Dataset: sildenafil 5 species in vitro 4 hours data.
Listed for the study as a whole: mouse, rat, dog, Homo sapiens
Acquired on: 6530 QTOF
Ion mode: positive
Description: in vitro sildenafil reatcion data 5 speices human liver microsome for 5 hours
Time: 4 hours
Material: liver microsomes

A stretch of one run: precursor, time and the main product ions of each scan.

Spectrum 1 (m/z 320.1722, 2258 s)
Dominant, 20-100%	100.050 125.057
Intermediate, 5-20%	145.102 109.099 137.095 248.017 149.024 178.075 150.028 143.083 126.061 305.236 149.090
Minor, 0-5%	123.056 305.291 191.101 190.061 198.039

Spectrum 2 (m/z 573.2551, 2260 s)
Dominant, 20-100%	573.254 343.136
Intermediate, 5-20%	501.230 271.115
Minor, 0-5%	344.138 485.194 502.229 124.046 345.148 211.145 413.175 269.096 289.123 499.224 245.142 217.194 309.150 106.074

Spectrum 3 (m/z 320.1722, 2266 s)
Dominant, 20-100%	100.050 109.094
Intermediate, 5-20%	125.061 171.073 159.117 126.126 119.093 166.955 149.026 141.063 101.061 139.070 205.075 193.847 155.082 110.013
Minor, 0-5%	234.060 293.105

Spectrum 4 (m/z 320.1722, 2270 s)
Dominant, 20-100%	100.048 133.094 101.052 125.061 113.877 145.098 111.037 135.113 150.020
Intermediate, 5-20%	107.082 143.039 121.026 149.022 105.953 133.130 156.066 100.094 148.979

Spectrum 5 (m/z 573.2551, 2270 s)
Dominant, 20-100%	573.251
Intermediate, 5-20%	343.141 501.231 253.099 271.111 111.014
Minor, 0-5%	152.036 485.190 228.033 129.053 215.145 113.057 273.110 140.078 320.118 105.073 325.128 344.138

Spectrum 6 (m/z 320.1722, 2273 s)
Dominant, 20-100%	100.047 150.026 171.063 159.113
Intermediate, 5-20%	133.059 183.114 120.952 108.055 123.081 279.206 180.091 140.954 101.055 103.050 146.061 182.926 140.994 105.068

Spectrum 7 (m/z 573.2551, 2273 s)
Dominant, 20-100%	573.250 343.137
Intermediate, 5-20%	501.226 344.131 325.126 351.170 121.060 201.164
Minor, 0-5%	173.123 253.109 309.189 235.140 193.029 263.046 221.155 465.256 117.088 298.214

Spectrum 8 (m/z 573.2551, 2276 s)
Dominant, 20-100%	573.254 343.139
Intermediate, 5-20%	501.227 255.180 199.109 502.221 414.189 161.057
Minor, 0-5%	128.958 107.086 293.198 415.138 249.088 165.166 325.133 344.127 175.032 197.068

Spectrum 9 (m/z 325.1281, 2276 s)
Dominant, 20-100%	111.040 217.874 202.908 102.938 220.917 117.071 102.030 315.123 178.955 157.061 239.020 199.029
Intermediate, 5-20%	184.889 200.906 171.033 102.057 136.942 108.978

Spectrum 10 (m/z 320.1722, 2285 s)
Dominant, 20-100%	100.046 118.920 169.102 145.073 192.896
Intermediate, 5-20%	249.117 125.056 174.983 202.896 112.975 138.099 126.066 101.047 123.035 124.997 169.206 213.243 186.929

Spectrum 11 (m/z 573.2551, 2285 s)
Dominant, 20-100%	573.255 343.141 501.221
Intermediate, 5-20%	344.133 115.070 190.996 325.120 367.811 237.160 255.809 133.085 429.802
Minor, 0-5%	261.157 273.196 145.077 157.109 248.053 459.153

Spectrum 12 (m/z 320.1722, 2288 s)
Dominant, 20-100%	100.046 125.054 182.930 171.045 211.073
Intermediate, 5-20%	166.943 184.935 211.099 176.957 256.819 215.090 100.122 239.099 161.034 141.987 245.087 128.874 148.965

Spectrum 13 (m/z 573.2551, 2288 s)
Dominant, 20-100%	573.258 343.140
Intermediate, 5-20%	253.124 344.142 501.226 104.105 259.957 289.027 487.289 137.098 123.003 515.200 497.032
Minor, 0-5%	128.983 345.157 289.056 332.832 149.127

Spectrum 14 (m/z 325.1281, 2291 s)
Dominant, 20-100%	116.970 170.965 115.860 148.947 202.910 105.028 186.101 164.948 167.918 123.082 207.905 266.124
Intermediate, 5-20%	180.009 180.880 150.963 134.908 105.062 166.013

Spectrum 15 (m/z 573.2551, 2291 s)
Dominant, 20-100%	573.258 343.142 271.102
Intermediate, 5-20%	501.208 318.819 326.953 276.070 287.808 485.183 238.126 110.069 213.932 263.097 272.178 301.103 379.137 110.111 131.072

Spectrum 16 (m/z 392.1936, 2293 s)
Dominant, 20-100%	100.048 169.101 101.045 103.012 111.008 258.932 265.871 254.823 315.146 120.043 174.870 126.056 176.063 273.834
Intermediate, 5-20%	271.099 258.855 205.879 243.133

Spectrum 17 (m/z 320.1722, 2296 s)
Dominant, 20-100%	184.897 202.903 100.042 126.982 134.980 125.068 220.928 143.916 198.933 110.995 123.014 220.963 233.146
Intermediate, 5-20%	118.919 164.906 186.912 180.972 160.898

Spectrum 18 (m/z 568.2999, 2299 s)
Dominant, 20-100%	100.049 125.064 101.048 133.087 158.046 357.724 475.891
Intermediate, 5-20%	295.227 163.106 187.113 513.247 289.059 125.121 100.014 428.838 285.762 184.777 138.152

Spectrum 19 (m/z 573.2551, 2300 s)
Dominant, 20-100%	573.253
Intermediate, 5-20%	136.060 179.151 133.066 343.129 272.121 356.902 238.107
Minor, 0-5%	388.461 304.934 346.145 358.691 305.814 391.948 428.151 289.032 515.549 344.126

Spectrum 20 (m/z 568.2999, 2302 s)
Dominant, 20-100%	100.051 252.914 121.104 180.066 101.049
Intermediate, 5-20%	123.036 283.231 511.247 180.117 115.076 283.105 451.768 329.917 251.314 271.105 389.419 100.111 379.703

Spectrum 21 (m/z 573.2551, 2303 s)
Dominant, 20-100%	573.250 501.218 240.173
Intermediate, 5-20%	169.098 343.138 359.763 185.007 513.158 351.115 298.926 395.878 436.124 221.100 502.544 255.058 515.846 459.528 486.807

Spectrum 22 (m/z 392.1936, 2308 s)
Dominant, 20-100%	129.096 100.045
Intermediate, 5-20%	136.059 354.966 259.091 167.086 172.940 242.881 167.013 269.012
Minor, 0-5%	258.842 154.042 268.898 376.789 206.200 280.855 288.284 255.781

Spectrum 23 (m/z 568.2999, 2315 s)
Dominant, 20-100%	100.046 111.048 409.730 448.703 326.828
Intermediate, 5-20%	157.100 222.817 448.757 112.052 211.963 222.850 348.150 354.987 388.877 565.018 323.759 100.994 182.006

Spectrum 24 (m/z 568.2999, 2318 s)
Dominant, 20-100%	100.050
Intermediate, 5-20%	426.023 143.075 394.775 331.843 422.048 114.838
Minor, 0-5%	255.726 406.807 264.796 430.893 267.737 375.143 272.800 447.235 308.303 564.507 501.297

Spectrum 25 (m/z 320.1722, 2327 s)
Dominant, 20-100%	202.908 184.896 100.043 126.987 114.947
Intermediate, 5-20%	164.876 129.071 197.963 220.924 101.051 171.897 276.898 150.836 188.946 164.921 100.108 103.991 279.985

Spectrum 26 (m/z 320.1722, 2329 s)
Dominant, 20-100%	184.893 118.964 112.972 174.936 225.885 172.907 202.899 298.810
Intermediate, 5-20%	142.946 168.933 184.953 242.196 225.973 160.957 181.988
Minor, 0-5%	119.004 211.094 261.303

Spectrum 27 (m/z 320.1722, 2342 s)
Dominant, 20-100%	202.905 184.899 220.916 182.932 159.008 220.956 136.058 198.955 162.908
Intermediate, 5-20%	186.909 218.792 162.936 202.988 226.908 114.961 203.018 184.949 103.962

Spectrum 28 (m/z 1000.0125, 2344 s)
Dominant, 20-100%	867.686 295.109 918.632 820.756
Intermediate, 5-20%	372.056 736.438 867.788 506.143 746.753 840.688 736.495 884.123 328.174 344.891 632.998 189.888 773.379 878.145

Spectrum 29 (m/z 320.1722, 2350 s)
Dominant, 20-100%	220.916 202.907 117.015 142.987 100.045
Intermediate, 5-20%	187.917 176.945 100.933 173.860 187.969 256.248 172.975 194.222 279.189 203.120 263.232

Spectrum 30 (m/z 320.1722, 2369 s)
Dominant, 20-100%	154.988 201.001 180.985 127.890 202.913 220.926 100.048
Intermediate, 5-20%	137.864 117.075 188.129 111.090 182.910 205.961 216.148 241.104 150.937 181.157 155.070

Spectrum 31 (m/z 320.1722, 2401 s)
Dominant, 20-100%	202.908 186.915 140.909 184.890 231.108 172.934 162.907 220.922
Intermediate, 5-20%	208.064 113.979 159.030 105.018 172.969 283.165 156.973 202.980 144.908 167.928

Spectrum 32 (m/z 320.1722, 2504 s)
Dominant, 20-100%	178.949 202.904 140.959 256.828 101.051 220.927 121.058
Intermediate, 5-20%	116.921 202.947 196.111 122.057 121.875 263.094 231.162 261.313 153.054 107.114 208.061

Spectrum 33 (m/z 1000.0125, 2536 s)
Dominant, 20-100%	775.392 721.210
Intermediate, 5-20%	775.480 416.973 775.622 963.176 168.866 233.037 791.285 627.209 519.013
Minor, 0-5%	718.508 421.492 526.874 565.927 775.726 157.047 421.923

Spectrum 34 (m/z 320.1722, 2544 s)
Dominant, 20-100%	202.910 134.909
Intermediate, 5-20%	114.950 244.904 198.935 113.868 172.982
Minor, 0-5%	143.029 290.151 154.197 202.995 283.724 283.926 307.890 314.971

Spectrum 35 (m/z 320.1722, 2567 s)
Dominant, 20-100%	202.902 256.835 135.065
Intermediate, 5-20%	189.895 187.202 171.070 159.908 100.050 104.940 256.936 256.880 212.086 197.949 210.903
Minor, 0-5%	140.986 201.146 129.838 196.864
